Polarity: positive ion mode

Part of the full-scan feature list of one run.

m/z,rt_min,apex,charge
565.155,12.98,1.3e1,-
335.247,12.99,6.1e1,-
901.407,12.99,2.6e1,2
466.189,13.00,6.7e1,-
466.700,13.00,4.3e1,-
464.197,13.00,4.3e1,-
660.333,13.00,3.9e1,-
713.444,13.00,2.4e1,-
693.417,13.01,4.9e1,1
186.981,13.01,3.6e1,-
929.363,13.01,2.2e1,-
588.331,13.01,7.7e1,-
926.366,13.01,3.7e1,-
303.683,13.01,3.6e1,-
623.355,13.01,1.7e1,-
143.963,13.02,4.4e1,-
141.961,13.02,2.9e1,-
304.178,13.03,1.6e1,-
855.436,13.04,1.8e1,-
154.993,13.04,1.3e1,-
313.897,13.04,1.3e1,-
243.881,13.05,2.3e1,-
140.999,13.06,3.4e1,-
241.881,13.07,2.1e1,-
465.694,13.08,7.0e1,-
223.989,13.09,3.4e1,-
901.410,13.09,3.0e1,-
466.197,13.10,7.4e1,-
891.482,13.10,5.6e1,-
897.427,13.10,4.2e1,-
975.366,13.10,1.7e1,-
335.245,13.11,4.3e1,-
158.964,13.11,3.0e1,-
545.350,13.11,2.8e1,-
464.702,13.11,2.1e1,-
875.463,13.11,2.1e1,-
693.418,13.12,3.9e1,-
271.185,13.12,3.3e1,-
112.522,13.12,2.8e1,-
926.378,13.12,2.4e1,-
829.404,13.12,1.6e1,-
182.965,13.13,4.2e1,-
279.192,13.14,1.6e1,-
184.986,13.15,5.4e1,-
100.020,13.15,1.4e1,-
165.988,13.16,1.7e1,-
128.954,13.18,1.4e1,-
546.352,13.19,1.6e1,-
178.985,13.19,1.3e1,-
143.961,13.20,4.7e1,-
113.969,13.21,2.9e1,-
139.991,13.22,7.4e1,-
113.020,13.22,2.9e1,-
156.988,13.23,1.6e1,-
142.993,13.23,2.2e1,-
100.015,13.25,1.3e1,-
545.352,13.26,1.8e1,-
113.972,13.28,2.6e1,-
111.525,13.28,5.1e1,-
515.296,13.28,1.6e1,-
165.985,13.29,1.7e1,-
435.237,13.30,2.7e1,-
145.960,13.30,2.2e1,-
137.965,13.30,1.7e1,-
417.216,13.32,4.3e1,-
139.994,13.33,6.4e1,-
457.204,13.33,3.0e1,-
156.994,13.33,1.6e1,-
143.964,13.34,4.6e1,-
223.984,13.34,3.2e1,-
138.978,13.34,1.6e1,-
261.216,13.35,4.1e1,-
375.233,13.36,1.6e1,-
633.373,13.36,1.2e1,-
335.242,13.37,3.3e1,-
545.362,13.37,2.2e1,1
241.878,13.37,1.9e1,-
117.966,13.37,1.4e1,-
417.221,13.39,4.6e1,-
492.249,13.40,3.4e1,-
243.883,13.40,2.6e1,-
578.159,13.41,2.3e1,-
165.986,13.41,2.2e1,-
869.400,13.41,1.6e1,-
711.120,13.41,1.5e1,-
290.597,13.42,2.9e1,-
184.987,13.43,6.1e1,-
182.961,13.43,4.1e1,-
186.978,13.43,3.1e1,-
223.984,13.43,2.7e1,-
313.256,13.43,1.7e1,-
632.376,13.43,1.6e1,-
145.961,13.44,1.7e1,-
137.970,13.44,1.4e1,-
493.270,13.44,1.2e1,-
269.088,13.45,1.5e1,-
417.223,13.45,4.4e1,-
524.342,13.45,2.3e1,-
290.603,13.46,5.2e1,-
531.233,13.47,4.7e1,-
485.236,13.48,1.3e1,-
448.235,13.49,7.7e1,-
291.596,13.49,2.9e1,-
917.454,13.49,2.2e1,-
272.079,13.49,1.3e1,-
270.090,13.50,7.2e1,2
300.974,13.50,3.5e1,-
641.080,13.50,1.5e1,-
991.466,13.50,3.1e1,-
542.164,13.50,2.5e1,-
1022.389,13.50,1.8e1,-
145.963,13.50,1.6e1,-
506.223,13.51,6.5e1,-
537.155,13.51,5.5e1,-
893.424,13.51,4.8e1,1
492.258,13.51,3.9e1,-
271.087,13.51,3.7e1,-
711.163,13.51,2.9e1,-
599.363,13.51,1.6e1,-
987.444,13.52,3.4e1,-
992.485,13.52,1.9e1,-
509.262,13.53,7.5e1,-
304.964,13.53,3.2e1,-
541.160,13.54,6.6e1,-
290.600,13.54,6.1e1,-
484.244,13.54,3.3e1,-
141.989,13.54,2.7e1,-
154.964,13.54,2.2e1,-
543.154,13.54,2.1e1,-
1023.369,13.54,2.0e1,-
888.473,13.54,2.0e1,-
888.462,13.55,2.6e1,-
1019.364,13.55,1.8e1,-
336.316,13.56,4.6e1,-
529.356,13.56,4.0e1,-
158.964,13.56,2.6e1,-
269.089,13.56,1.6e1,-
158.005,13.56,1.5e1,-
633.375,13.57,2.6e1,-
464.186,13.57,2.1e1,-
113.020,13.58,2.7e1,-
141.959,13.59,2.5e1,-
101.013,13.60,1.7e1,-
100.015,13.60,1.4e1,-
182.964,13.61,4.3e1,-
241.880,13.61,1.8e1,-
184.984,13.62,5.8e1,-
542.158,13.62,1.4e1,-
243.879,13.63,2.6e1,-
145.957,13.63,1.9e1,-
245.876,13.63,1.2e1,-
186.984,13.66,3.5e1,1
241.876,13.66,2.3e1,-
673.374,13.66,1.7e1,-
137.967,13.66,1.7e1,-
142.996,13.66,1.5e1,-
113.023,13.67,2.6e1,-
165.990,13.67,2.1e1,-
223.986,13.67,3.9e1,-
141.987,13.67,3.8e1,-
112.521,13.67,3.0e1,-
142.989,13.68,2.0e1,-
616.380,13.68,1.5e1,-
312.248,13.69,3.6e1,-
182.965,13.70,4.6e1,-
465.227,13.71,4.8e1,-
115.971,13.71,3.0e1,-
154.973,13.71,1.5e1,-
277.208,13.72,6.8e1,1
333.129,13.72,3.3e1,-
319.289,13.72,2.2e1,-
243.882,13.72,3.4e1,-
100.018,13.72,2.0e1,-
142.998,13.73,1.8e1,-
101.071,13.73,1.4e1,-
546.340,13.73,1.3e1,-
376.304,13.74,3.2e1,-
101.512,13.74,1.3e1,-
145.961,13.75,2.0e1,-
742.428,13.75,1.4e1,-
563.365,13.77,2.5e1,-
545.350,13.77,2.2e1,-
781.321,13.77,1.3e1,-
337.254,13.78,5.5e1,-
417.217,13.78,4.9e1,-
313.893,13.78,1.6e1,-
284.899,13.78,1.8e1,-
158.966,13.79,2.8e1,-
141.984,13.80,5.3e1,-
525.344,13.80,4.5e1,-
633.373,13.80,1.7e1,-
263.233,13.81,2.8e1,-
112.523,13.82,3.9e1,-
101.077,13.82,2.1e1,-
113.971,13.83,2.6e1,-
489.333,13.83,1.3e1,-
418.224,13.84,1.4e1,-
143.964,13.85,5.8e1,-
385.278,13.85,1.4e1,-
101.515,13.85,1.2e1,-
140.999,13.87,4.5e1,-
186.975,13.87,3.2e1,-
182.962,13.89,4.4e1,-
465.233,13.89,1.7e1,-
491.138,13.89,1.8e1,-
100.018,13.89,1.8e1,-
186.980,13.93,4.3e1,-
223.984,13.94,3.6e1,-
101.516,13.94,1.7e1,-
111.525,13.94,5.4e1,-
115.971,13.94,2.9e1,-
142.994,13.94,2.1e1,-
618.356,13.95,1.2e1,-
113.020,13.96,3.7e1,-
182.967,13.97,5.2e1,-
809.309,13.98,1.8e1,-
599.370,13.99,6.6e1,-
600.382,13.99,5.5e1,1
616.378,13.99,3.6e1,-
617.375,14.00,5.6e1,-
417.223,14.00,4.7e1,-
550.366,14.00,3.6e1,-
634.374,14.00,2.5e1,-
143.966,14.00,6.1e1,-
243.882,14.00,4.2e1,-
619.398,14.00,1.3e1,-
112.523,14.02,3.3e1,-
100.017,14.02,2.0e1,-
141.983,14.04,5.2e1,-
137.970,14.04,1.4e1,-
186.978,14.05,4.1e1,-
337.263,14.05,7.5e1,-
263.235,14.05,6.7e1,1
245.878,14.05,1.6e1,-
145.960,14.06,2.2e1,-
245.226,14.06,2.1e1,-
417.219,14.07,4.9e1,-
355.263,14.07,4.2e1,-
142.995,14.08,2.2e1,-
143.967,14.09,5.4e1,-
443.312,14.09,1.6e1,-
115.974,14.10,2.3e1,-
457.207,14.10,2.1e1,-
110.024,14.11,2.7e1,-
353.316,14.11,5.6e1,-
610.324,14.13,6.3e1,-
243.205,14.13,3.8e1,-
375.292,14.13,3.5e1,-
753.395,14.13,2.4e1,-
338.135,14.14,4.7e1,-
309.094,14.14,3.0e1,-
123.119,14.14,2.3e1,-
179.142,14.14,2.0e1,-
635.324,14.14,1.7e1,-
453.379,14.14,1.6e1,-
101.512,14.14,1.2e1,-
261.215,14.15,8.1e1,-
332.139,14.15,5.2e1,-
599.372,14.16,5.0e1,-
506.223,14.16,4.5e1,-
223.986,14.16,3.1e1,-
101.076,14.16,2.7e1,-
313.263,14.16,1.4e1,-
537.152,14.17,4.7e1,1
483.254,14.17,3.8e1,-
639.360,14.17,1.8e1,-
138.978,14.17,1.3e1,-
467.251,14.18,3.4e1,-
100.018,14.18,1.6e1,-
262.219,14.18,1.6e1,-
1047.534,14.19,3.9e1,-
141.987,14.19,2.6e1,-
383.677,14.19,2.5e1,-
1046.537,14.20,3.1e1,-
113.964,14.20,1.4e1,-
552.510,14.20,1.3e1,-
767.333,14.21,7.9e1,1
694.411,14.21,7.9e1,-
273.069,14.21,5.2e1,-
708.356,14.21,4.7e1,-
269.079,14.21,4.3e1,-
798.473,14.21,4.1e1,-
815.334,14.22,8.0e1,1
749.374,14.22,6.8e1,1
807.328,14.22,6.5e1,-
765.331,14.22,6.2e1,-
744.474,14.22,6.0e1,-
1095.568,14.22,6.0e1,2
383.175,14.22,5.5e1,-
649.357,14.22,5.3e1,-
624.290,14.22,5.0e1,-
741.864,14.22,4.7e1,-
487.316,14.22,4.3e1,-
489.324,14.22,3.4e1,-
809.306,14.22,3.0e1,-
754.444,14.22,2.8e1,-
1446.801,14.22,2.6e1,-
1094.056,14.22,2.1e1,-
627.786,14.22,1.9e1,-
1438.820,14.22,1.7e1,-
1477.684,14.22,1.5e1,-
738.373,14.22,7.8e1,-
386.171,14.22,4.0e1,-
425.260,14.22,3.1e1,-
701.330,14.22,3.1e1,-
270.590,14.22,2.8e1,-
616.782,14.22,2.0e1,-
571.218,14.22,1.5e1,-
158.962,14.22,1.5e1,-
668.352,14.23,3.7e1,-
770.342,14.23,2.5e1,-
709.356,14.23,1.7e1,-
113.970,14.23,1.7e1,-
655.232,14.23,1.4e1,-
609.325,14.24,2.7e1,-
654.245,14.24,2.5e1,2
507.143,14.24,2.4e1,-
1253.526,14.24,2.4e1,-
764.338,14.25,5.7e1,-
628.321,14.25,3.9e1,-
417.221,14.25,3.0e1,-
337.143,14.25,2.3e1,-
1009.434,14.25,2.1e1,-
333.137,14.25,1.6e1,-
624.797,14.26,3.4e1,-
1216.622,14.26,3.1e1,-
753.386,14.26,3.0e1,-
223.986,14.26,2.7e1,-
269.170,14.26,2.1e1,-
831.241,14.26,2.0e1,-
1733.770,14.26,1.7e1,-
806.327,14.27,7.9e1,-
383.183,14.27,5.2e1,-
632.363,14.27,2.6e1,-
769.475,14.27,2.4e1,-
809.326,14.27,2.3e1,-
761.349,14.27,1.4e1,-
245.221,14.27,4.9e1,-
738.386,14.27,4.7e1,-
1248.541,14.27,2.6e1,-
142.992,14.27,2.3e1,-
100.019,14.27,1.3e1,-
353.257,14.28,7.8e1,-
1250.565,14.28,7.6e1,-
895.371,14.28,4.6e1,-
1215.600,14.28,3.5e1,-
891.382,14.28,1.5e1,-
894.373,14.29,4.5e1,-
317.198,14.29,3.8e1,-
597.357,14.29,3.7e1,-
417.227,14.29,2.9e1,-
383.238,14.30,7.2e1,-
573.358,14.30,7.1e1,-
290.602,14.30,5.6e1,-
365.229,14.30,2.3e1,-
753.406,14.30,2.3e1,-
291.188,14.30,2.0e1,-
299.189,14.31,2.7e1,-
636.366,14.31,1.7e1,-
243.879,14.32,2.6e1,-
650.368,14.32,2.2e1,-
1023.372,14.33,8.1e1,-
1025.377,14.33,2.4e1,-
272.085,14.33,2.1e1,-
291.099,14.33,2.0e1,-
450.225,14.33,1.9e1,-
691.362,14.33,1.6e1,-
292.106,14.33,1.3e1,-
1019.386,14.33,5.0e1,-
145.958,14.33,2.1e1,-
233.153,14.33,1.6e1,-
1022.373,14.34,7.5e1,-
512.206,14.34,4.9e1,-
917.443,14.34,2.3e1,-
144.988,14.34,1.3e1,-
578.153,14.35,7.6e1,-
538.160,14.35,4.7e1,-
543.165,14.35,2.7e1,-
300.968,14.35,2.2e1,-
1504.603,14.36,2.5e1,-
1009.414,14.36,2.2e1,-
304.963,14.36,2.2e1,-
687.068,14.36,2.1e1,-
223.983,14.37,3.4e1,-
1018.377,14.37,2.4e1,-
1505.575,14.37,2.3e1,-
536.659,14.37,1.8e1,-
510.713,14.37,1.3e1,-
947.462,14.38,7.1e1,-
967.471,14.38,6.0e1,-
484.246,14.38,4.1e1,-
186.980,14.38,4.0e1,-
780.268,14.38,3.4e1,-
291.102,14.38,2.7e1,-
243.883,14.38,2.2e1,-
709.091,14.38,1.9e1,-
1079.337,14.38,1.4e1,-
639.082,14.38,4.6e1,-
539.662,14.38,3.3e1,-
1020.380,14.38,3.1e1,-
